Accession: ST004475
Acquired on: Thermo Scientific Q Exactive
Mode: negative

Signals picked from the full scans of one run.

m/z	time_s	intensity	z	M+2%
306.250	456	7.4e4	-	-
344.032	456	4.4e4	-	-
288.066	456	3.3e4	-	-
613.160	456	5.7e4	-	-
83.001	456	4.9e4	-	-
321.087	457	1.5e5	-	-
279.035	457	1.1e5	-	-
235.992	457	4.0e4	-	-
236.988	457	1.7e5	-	-
159.011	457	1.1e5	-	-
410.062	457	8.8e4	-	-
217.992	457	7.6e4	-	-
307.073	457	7.3e4	-	-
413.170	457	6.4e4	-	-
372.022	457	6.2e4	-	-
657.124	457	5.4e4	-	-
679.106	457	4.8e4	-	-
278.038	457	4.3e4	-	-
275.022	457	4.1e4	-	-
72.993	458	2.1e5	-	-
350.040	458	1.8e5	1	-
309.076	458	5.0e4	-	-
403.556	459	7.6e4	2	-
114.965	459	3.6e4	-	-
125.950	459	3.4e4	-	-
141.071	459	1.6e5	-	-
156.998	459	7.5e4	-	-
306.041	459	3.8e4	-	-
90.028	460	5.5e4	-	-
111.947	460	4.7e4	-	-
181.135	460	4.6e4	-	-
353.149	460	4.0e4	-	-
117.008	460	4.0e4	-	-
185.155	460	3.7e4	-	-
410.563	460	3.5e4	-	-
132.868	460	1.5e5	-	-
79.957	460	1.3e5	-	-
432.043	460	7.3e4	-	-
141.071	461	3.7e5	-	-
132.966	462	2.2e5	-	-
217.007	463	4.3e4	-	-
100.004	465	7.6e4	-	-
214.033	465	3.6e4	-	-
132.868	465	2.6e5	-	-
88.040	465	2.3e5	-	-
247.971	466	9.3e4	-	-
249.966	466	3.7e4	-	-
140.964	467	3.3e5	-	-
132.966	467	3.1e5	-	-
123.858	467	9.2e4	-	-
125.855	467	6.6e4	-	-
83.001	467	4.6e4	-	-
154.012	467	3.4e4	-	-
141.071	467	3.3e5	1	-
236.015	468	6.0e4	-	-
123.989	468	3.9e4	-	-
140.963	469	2.5e5	-	-
141.070	470	3.3e5	-	-
133.063	470	2.3e5	-	-
105.961	470	4.6e4	-	-
179.038	472	2.0e5	-	-
123.858	472	8.3e4	-	-
125.855	472	6.3e4	-	-
83.001	472	4.3e4	-	-
133.063	473	1.7e5	-	-
141.071	474	3.5e5	-	-
141.070	475	1.4e5	-	-
182.043	475	4.6e4	-	-
140.963	476	3.4e5	-	-
112.041	477	1.0e5	-	-
123.858	477	9.1e4	-	-
142.051	477	4.5e4	-	-
123.858	480	8.0e4	-	-
125.855	480	6.3e4	-	-
83.001	480	4.2e4	-	-
125.945	481	7.2e4	-	-
141.070	482	2.5e5	1	-
140.963	484	3.3e5	-	-
123.858	485	9.2e4	-	-
125.854	485	7.2e4	-	-
83.001	485	5.2e4	-	-
148.906	488	3.7e5	-	-
140.963	488	3.5e5	-	-
132.966	488	7.8e4	-	-
159.869	489	5.7e4	-	-
140.963	489	1.1e5	-	-
228.932	489	4.0e4	-	-
140.964	490	3.5e5	-	-
123.947	490	9.8e4	-	-
83.049	491	5.3e4	-	-
242.176	492	8.1e4	-	-
270.942	492	5.7e4	-	-
286.974	493	6.8e4	-	-
84.028	493	1.4e5	-	-
125.854	493	6.4e4	-	-
83.000	493	4.8e4	-	-
219.562	494	6.6e4	-	-
440.132	494	3.7e4	-	-
606.074	495	1.9e5	1	-
157.872	495	1.5e5	-	-
259.119	495	1.3e5	1	-
383.052	495	6.5e4	-	-
310.935	495	3.6e4	-	-
123.857	495	8.5e4	-	-
382.550	496	3.1e5	-	-
245.103	496	6.5e4	-	-
243.027	496	5.7e4	-	-
141.070	496	3.9e5	1	-
123.946	496	1.0e5	-	-
413.124	496	8.6e4	-	-
302.534	496	6.8e4	-	-
122.061	496	3.6e4	-	-
403.556	497	2.8e5	-	-
134.866	497	2.4e5	-	-
217.836	497	1.4e5	-	-
233.103	497	6.9e4	-	-
404.057	497	6.7e4	-	-
83.049	497	6.0e4	-	-
223.798	498	2.8e5	-	-
206.058	498	6.7e4	-	-
289.129	498	4.5e4	-	-
304.115	498	1.1e5	1	-
105.955	499	1.1e5	-	-
231.087	499	8.0e4	-	-
164.035	499	4.2e4	-	-
221.800	499	2.6e5	-	-
270.003	499	1.5e5	-	-
225.796	499	1.4e5	-	-
245.845	499	7.7e4	-	-
227.794	499	3.7e4	-	-
335.065	500	7.9e4	-	-
236.879	502	7.4e4	-	-
138.860	502	5.2e4	-	-
122.025	502	4.6e4	-	-
136.863	502	2.8e5	-	-
224.803	502	2.6e5	-	-
182.922	502	7.1e4	-	-
247.843	502	6.8e4	-	-
176.817	502	3.8e4	-	-
247.119	502	3.5e4	-	-
173.956	503	3.1e5	-	-
226.801	503	1.1e5	-	-
136.862	503	8.2e4	-	-
238.877	503	7.3e4	-	-
178.815	503	4.4e4	-	-
322.941	503	3.7e4	-	-
140.963	504	3.8e5	-	-
178.963	504	2.0e5	-	-
282.948	504	1.1e5	-	-
260.873	504	1.0e5	-	-
194.928	504	8.1e4	-	-
125.855	504	7.9e4	-	-
97.960	504	7.4e4	-	-
240.938	504	3.8e4	-	-
159.887	504	3.5e4	-	-
180.924	504	1.8e5	-	-
216.909	504	1.5e5	-	-
123.858	504	1.0e5	-	-
118.942	504	1.0e5	-	-
98.964	504	8.1e4	-	-
238.891	504	7.1e4	-	-
83.001	504	5.6e4	-	-
181.938	504	3.8e4	-	-
342.876	504	3.6e4	-	-
336.859	504	3.5e4	-	-
200.945	505	2.9e5	-	-
156.912	505	4.0e4	-	-
276.931	505	3.5e4	-	-
154.062	506	3.0e5	-	-
106.041	506	1.1e5	-	-
96.990	506	8.9e4	-	-
215.838	507	3.0e5	-	-
228.799	507	3.8e4	-	-
105.955	508	1.4e5	-	-
189.052	508	5.4e4	-	-
140.963	508	3.7e5	1	-
192.988	508	4.1e4	-	-
271.998	510	6.5e4	-	-
92.025	510	5.2e4	-	-
83.001	510	4.4e4	-	-
613.140	510	4.4e4	-	-
123.947	511	9.1e4	-	-
125.945	511	7.0e4	-	-
103.957	512	2.8e5	-	-
156.999	513	6.0e4	-	-
140.963	514	3.5e5	-	-
202.029	515	4.2e4	-	-
766.108	515	3.8e4	-	-
141.070	516	3.4e5	-	-
140.963	516	3.3e5	-	-
122.033	516	1.7e5	-	-
383.052	517	1.6e5	2	-
219.563	517	7.9e4	2	-
440.132	517	3.9e4	-	-
393.541	517	3.4e4	-	-
606.074	518	3.6e5	1	5
302.534	518	1.1e5	2	-
141.071	518	3.3e5	-	-
151.026	518	5.4e4	-	-
122.033	519	1.8e5	-	-
174.016	519	1.5e5	-	-
628.056	519	5.1e4	-	-
83.049	519	5.0e4	-	-
175.025	519	6.1e4	-	-
141.071	520	3.3e5	-	-
140.964	522	3.4e5	-	-
123.858	522	8.4e4	-	-
125.855	522	5.5e4	-	-
141.070	523	3.2e5	-	-
125.855	524	4.0e4	-	-
122.033	524	1.7e5	-	-
540.053	524	1.6e5	1	-
217.072	524	6.5e4	-	-
744.105	524	5.6e4	-	-
684.084	524	3.8e4	-	-
141.071	525	3.3e5	-	-
123.858	525	5.9e4	-	-
218.006	528	1.5e5	-	-
256.996	528	4.3e4	-	-
299.006	528	8.4e4	-	-
140.964	530	3.1e5	-	-
156.945	530	4.3e4	-	-
174.992	532	2.8e5	-	-
118.927	532	4.1e4	-	-
141.071	532	2.9e5	-	-
323.029	532	8.8e4	-	-
613.140	532	8.1e4	1	-
161.936	532	5.4e4	-	-
142.925	532	3.9e4	-	-
159.939	533	2.1e5	-	-
144.916	533	6.5e4	-	-
140.963	533	3.3e5	-	-
117.929	533	1.7e5	-	-
204.971	533	1.3e5	-	-
220.996	533	5.3e4	-	-
97.931	533	4.4e4	-	-
187.905	534	5.9e4	-	-
100.926	535	7.7e4	-	-
111.009	535	1.4e5	-	-
114.934	535	8.2e4	-	-
162.960	535	5.3e4	-	-
83.049	535	4.3e4	-	-
83.001	536	5.0e4	-	-
194.906	536	1.7e5	-	-
134.895	537	2.6e5	-	-
587.029	537	8.8e4	-	-
571.068	537	4.1e4	-	-
141.070	538	2.6e5	-	-
136.892	538	7.5e4	-	-
140.963	538	2.2e5	-	-
132.982	538	5.1e4	-	-
165.019	540	2.4e5	1	-
175.061	541	1.2e5	-	-
203.056	541	6.8e4	-	-
205.072	542	1.4e5	-	-
161.046	544	2.8e5	1	-
173.045	544	1.2e5	-	-
98.972	545	2.0e5	-	-
189.040	545	7.6e4	-	-
257.114	545	3.6e4	-	-
131.035	546	2.5e5	1	-
140.963	546	1.8e5	-	-
141.070	546	1.7e5	-	-
96.976	546	1.6e5	-	-
191.056	546	9.4e4	-	-
297.107	546	8.0e4	-	-
198.954	546	5.8e4	-	-
304.061	546	5.6e4	-	-
319.089	546	3.7e4	-	-
140.964	546	2.1e5	-	-
123.027	547	9.9e4	-	-
280.957	547	3.7e4	-	-
177.040	549	7.2e4	-	-
410.564	549	3.4e4	-	-
205.035	550	1.2e5	-	-
175.025	550	1.0e5	-	-
171.911	550	3.5e4	-	-
95.980	551	3.8e4	-	-
448.004	552	7.8e4	1	-
179.038	552	2.3e5	-	-
169.985	552	1.0e5	-	-
148.906	552	7.7e4	-	-
356.104	552	3.5e4	-	-
259.022	553	9.5e4	-	-
235.046	553	4.1e4	-	-
188.957	553	3.6e4	-	-
141.071	553	2.1e5	-	-
148.906	555	8.4e4	-	-
168.043	555	4.3e4	-	-
164.021	555	3.8e4	-	-
252.988	557	3.4e4	2	-
76.970	557	3.9e4	-	-
505.979	558	1.6e5	1	-
160.893	560	4.0e4	-	-
159.894	560	3.9e4	-	-
154.947	560	3.5e4	-	-
140.963	560	2.1e5	-	-
136.863	560	3.9e4	-	-
206.968	560	3.5e4	-	-
156.999	561	7.7e4	-	-
260.976	561	7.4e4	-	-
162.893	561	6.0e4	-	-
282.958	561	5.9e4	-	-
156.895	561	3.6e4	-	-
97.000	562	1.7e5	-	-
338.066	562	9.0e4	-	-
115.921	562	3.7e4	-	-
96.939	562	3.2e5	-	-
217.016	562	2.3e5	-	-
173.009	562	1.7e5	-	-
337.040	562	1.6e5	-	-
293.997	562	1.4e5	-	-
216.020	562	6.1e4	-	-
83.001	562	4.7e4	-	-
140.964	563	1.8e5	-	-
410.563	563	1.1e5	-	-
336.887	563	8.1e4	-	-
336.044	563	4.7e4	-	-
163.025	563	3.3e4	-	-
196.976	563	3.0e5	-	-
152.986	563	5.4e4	-	-
532.841	563	5.0e4	-	-
161.009	563	4.4e4	-	-
496.108	563	3.4e4	-	-
187.996	564	3.1e5	-	-
141.071	564	1.9e5	-	-
191.104	564	1.5e5	-	-
266.900	564	9.4e4	-	-
282.953	564	7.5e4	-	-
377.012	564	3.3e4	-	-
264.942	564	5.2e4	-	-
210.992	564	5.0e4	-	-
78.936	565	3.3e5	-	-
219.012	565	1.1e5	-	-
176.926	565	1.1e5	-	-
194.858	565	8.3e4	-	-
174.988	565	7.3e4	-	-
523.998	565	4.9e4	-	-
157.006	565	3.8e4	-	-
194.927	565	3.5e4	-	-
295.986	566	6.7e4	-	-
264.952	566	3.8e4	-	-
262.032	566	3.7e4	-	-
296.982	566	3.1e5	1	-
282.962	566	1.8e5	-	-
115.004	566	1.0e5	-	-
186.965	566	8.0e4	-	-
265.042	566	6.1e4	-	-
285.973	566	3.6e4	-	-
380.939	567	4.9e4	-	-
175.946	567	4.6e4	-	-
97.976	567	3.6e4	-	-
742.883	567	3.5e4	-	-
500.971	568	4.4e4	-	-
290.948	568	3.4e4	-	-
80.963	569	3.6e5	-	-
425.080	569	8.3e4	-	-
138.980	569	7.5e4	-	-
403.998	569	5.5e4	-	-
288.997	569	4.3e4	-	-
362.051	569	3.7e4	-	-
546.930	569	3.6e4	-	-
409.145	569	3.5e4	-	-
198.918	569	3.3e5	-	-
510.859	569	1.5e5	-	-
398.886	569	1.4e5	-	-
116.983	569	4.7e4	-	-
89.991	569	4.4e4	-	-
136.863	569	3.8e4	-	-
586.854	570	1.2e5	-	-
140.963	570	1.1e5	-	-
122.966	570	4.0e4	-	-
412.882	570	3.8e5	-	-
196.951	570	2.8e5	-	-
294.927	570	9.8e4	-	-
194.859	571	1.7e5	-	-
496.863	571	9.4e4	-	-
209.030	571	3.6e4	-	-
488.877	571	2.9e5	-	-
414.846	571	6.9e4	-	-
232.902	571	5.1e4	-	-
300.909	571	4.3e4	-	-
278.949	571	3.7e4	-	-
127.897	572	2.8e5	-	-
140.977	572	1.8e5	-	-
97.974	572	1.8e5	-	-
334.880	572	1.0e5	-	-
177.012	572	7.5e4	-	-
79.963	572	4.9e4	-	-
118.927	572	4.4e4	-	-
280.910	572	4.3e4	-	-
148.906	573	7.9e4	-	-
202.932	573	7.5e4	-	-
132.946	573	5.1e4	-	-
684.830	573	4.3e4	-	-
608.836	573	9.7e4	-	-
195.951	573	6.7e4	-	-
236.903	573	6.2e4	-	-
220.943	573	5.7e4	-	-
289.115	574	7.8e4	-	-
